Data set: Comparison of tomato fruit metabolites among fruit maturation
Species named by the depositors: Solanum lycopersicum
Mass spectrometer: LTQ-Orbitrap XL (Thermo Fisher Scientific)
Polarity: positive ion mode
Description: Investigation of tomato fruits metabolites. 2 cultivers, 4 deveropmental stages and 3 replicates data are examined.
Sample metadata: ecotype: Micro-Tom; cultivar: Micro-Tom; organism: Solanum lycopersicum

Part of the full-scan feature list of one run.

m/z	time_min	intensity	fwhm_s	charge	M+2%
546.278	70.80	9.0e4	1335	-	-
442.389	71.03	7.2e4	46	1	-
540.947	71.69	1.9e5	1446	-	-
235.184	72.13	5.2e4	84	-	-
546.613	72.46	4.3e4	410	-	-
111.020	73.11	4.8e4	1158	-	-
235.186	73.40	4.6e4	37	-	-
235.184	74.32	5.0e4	62	-	-
235.184	75.06	4.8e4	38	-	-
149.023	75.16	9.8e4	30	1	-
391.284	75.23	3.4e5	30	1	4
470.420	76.43	1.2e5	28	1	6
144.982	77.71	1.3e5	330	-	-
282.021	78.35	5.8e4	868	-	-
235.184	78.58	4.5e4	52	-	-
399.347	78.75	6.3e4	87	1	-
284.018	79.29	5.7e4	865	1	35
144.982	80.42	1.5e5	120	-	-
144.982	80.96	1.6e5	33	-	-
144.982	81.21	1.5e5	33	-	-
591.387	82.67	4.3e4	686	-	-
144.982	82.71	1.9e5	33	-	-
427.378	82.95	6.2e4	24	1	-
146.980	83.08	9.7e4	363	-	-
144.982	83.31	2.0e5	8	-	-
547.360	83.31	4.4e4	553	-	-
503.334	83.31	4.3e4	634	-	-
144.982	83.65	2.2e5	22	-	-
144.982	83.89	2.3e5	28	1	-
144.982	84.32	2.0e5	10	-	-
146.980	84.35	1.2e5	38	-	-
144.982	84.55	2.5e5	39	-	-
146.980	84.55	1.1e5	65	-	-
144.982	85.37	2.4e5	22	-	-
146.980	85.76	1.2e5	302	1	-
144.982	86.12	2.5e5	51	-	-
144.982	86.63	1.9e5	109	-	-
636.577	87.12	4.2e4	35	1	-
592.551	87.69	4.2e4	35	-	-
694.619	88.05	4.3e4	40	1	11
650.593	88.65	6.1e4	38	1	-
144.982	88.97	1.7e5	137	-	-
606.567	89.19	6.4e4	38	1	-
610.184	89.35	8.6e4	15	1	22
680.480	89.96	8.1e4	19	1	9
663.454	89.99	6.6e4	19	1	-
562.540	90.09	4.4e4	38	1	-
235.184	92.71	4.7e4	54	-	-
235.176	92.87	4.4e4	43	-	-
235.185	93.46	4.8e4	66	-	-
235.177	94.26	6.6e4	10	-	-
144.982	94.46	1.8e5	25	-	-
144.982	96.74	1.5e5	33	-	-
309.004	97.32	8.9e4	3802	1	102
144.982	97.36	1.5e5	31	-	-
1123.678	97.68	2.9e5	723	1	22
1139.652	97.78	1.1e5	1110	1	22
144.982	97.81	1.7e5	24	-	-
139.988	97.84	1.3e5	10	-	-
111.020	97.84	1.3e5	6	-	-
112.018	97.84	5.0e4	7	-	-
494.812	97.87	1.5e5	7	-	-
178.991	97.87	1.3e5	16	-	-
302.898	97.87	8.0e4	8	-	-
315.929	97.87	4.3e4	6	-	-
143.959	97.90	3.7e5	7	-	-
163.991	97.90	3.6e5	4	-	-
165.991	97.90	2.8e5	6	-	-
111.522	97.90	2.8e5	7	-	-
142.991	97.90	2.6e5	6	-	-
100.510	97.90	2.5e5	7	-	-
207.018	97.90	2.5e5	6	-	-
291.890	97.90	2.2e5	4	-	-
113.017	97.90	1.7e5	7	-	-
124.964	97.90	1.7e5	7	-	-
125.972	97.90	1.6e5	7	-	-
145.954	97.90	1.5e5	7	-	-
115.964	97.90	1.5e5	9	-	-
143.981	97.90	1.5e5	7	-	-
181.988	97.90	1.4e5	5	-	-
167.986	97.90	1.2e5	6	-	-
140.962	97.90	1.2e5	7	-	-
188.979	97.90	1.2e5	7	-	-
354.932	97.90	1.1e5	7	-	-
209.013	97.90	9.8e4	6	-	-
579.311	97.90	9.5e4	9	2	-
286.892	97.90	8.6e4	5	-	-
138.980	97.90	8.4e4	5	-	-
112.520	97.90	8.3e4	5	-	-
100.957	97.90	7.9e4	6	-	-
158.986	97.90	7.8e4	5	-	-
313.905	97.90	7.2e4	11	-	-
126.960	97.90	6.9e4	5	-	-
330.916	97.90	6.8e4	5	-	-
559.253	97.90	6.0e4	21	3	-
181.014	97.90	5.7e4	4	-	-
343.924	97.90	5.3e4	8	-	-
127.968	97.90	5.0e4	5	-	-
226.012	97.90	4.7e4	5	-	-
111.519	97.90	4.4e4	4	-	-
142.984	97.90	4.4e4	5	-	-
174.957	97.90	4.3e4	12	-	-
110.020	97.92	3.3e5	4	1	-
132.004	97.92	2.4e5	4	-	-
271.916	97.92	1.6e5	5	-	-
291.885	97.92	1.2e5	5	-	-
102.034	97.92	1.1e5	7	-	-
253.935	97.92	7.2e4	9	-	-
201.976	97.92	6.9e4	12	-	-
117.960	97.92	6.5e4	7	-	-
137.964	97.92	6.0e4	16	-	-
205.017	97.92	5.1e4	10	-	-
570.325	97.92	4.7e4	9	2	-
235.962	97.92	4.2e4	12	-	-
138.995	97.94	3.1e5	14	-	-
287.889	97.94	2.7e5	17	1	108
223.988	97.94	2.4e5	19	-	-
122.964	97.94	2.4e5	62	-	-
128.951	97.94	9.6e4	68	-	-
300.897	97.94	6.9e4	12	-	-
233.967	97.94	5.9e4	16	-	-
328.915	97.94	4.7e4	7	-	-
249.939	97.97	1.8e5	64	1	77
195.993	97.97	1.3e5	26	-	-
169.977	97.97	1.0e5	46	-	-
154.967	97.97	8.7e4	26	-	-
110.008	97.97	6.0e4	17	-	-
535.271	97.97	4.2e4	28	-	-
540.612	97.99	1.0e5	50	3	-
578.813	97.99	5.3e4	42	-	-
140.951	97.99	4.6e4	13	-	-
172.956	98.02	2.1e5	28	-	-
174.953	98.02	6.6e4	32	-	-
545.944	98.02	5.9e4	35	-	-
199.975	98.05	8.9e4	10	-	-
235.185	98.05	4.4e4	38	-	-
578.311	98.07	8.1e4	35	-	-
419.442	98.07	6.2e4	37	-	-
147.971	98.07	5.5e4	44	-	-
534.937	98.07	4.6e4	28	-	-
546.278	98.10	5.5e4	29	-	-
558.585	98.13	8.6e4	68	3	-
419.191	98.13	7.4e4	29	-	-
275.938	98.16	4.9e4	72	-	-
605.249	98.19	4.6e4	38	-	-
199.029	98.22	1.5e5	83	-	-
110.020	98.24	3.4e5	59	-	-
173.030	98.24	2.6e5	72	-	-
192.061	98.24	1.5e5	77	-	-
145.035	98.24	1.5e5	67	-	-
150.014	98.27	1.8e5	93	-	-
122.019	98.27	6.4e4	57	-	-
104.009	98.27	5.1e4	61	-	-
247.943	98.33	1.4e5	91	-	-
102.091	98.56	3.6e5	29	-	-
185.985	98.62	6.5e4	40	-	-
132.004	98.82	3.9e5	7	-	-
235.176	98.88	4.5e4	26	-	-
235.184	99.29	4.2e4	14	-	-
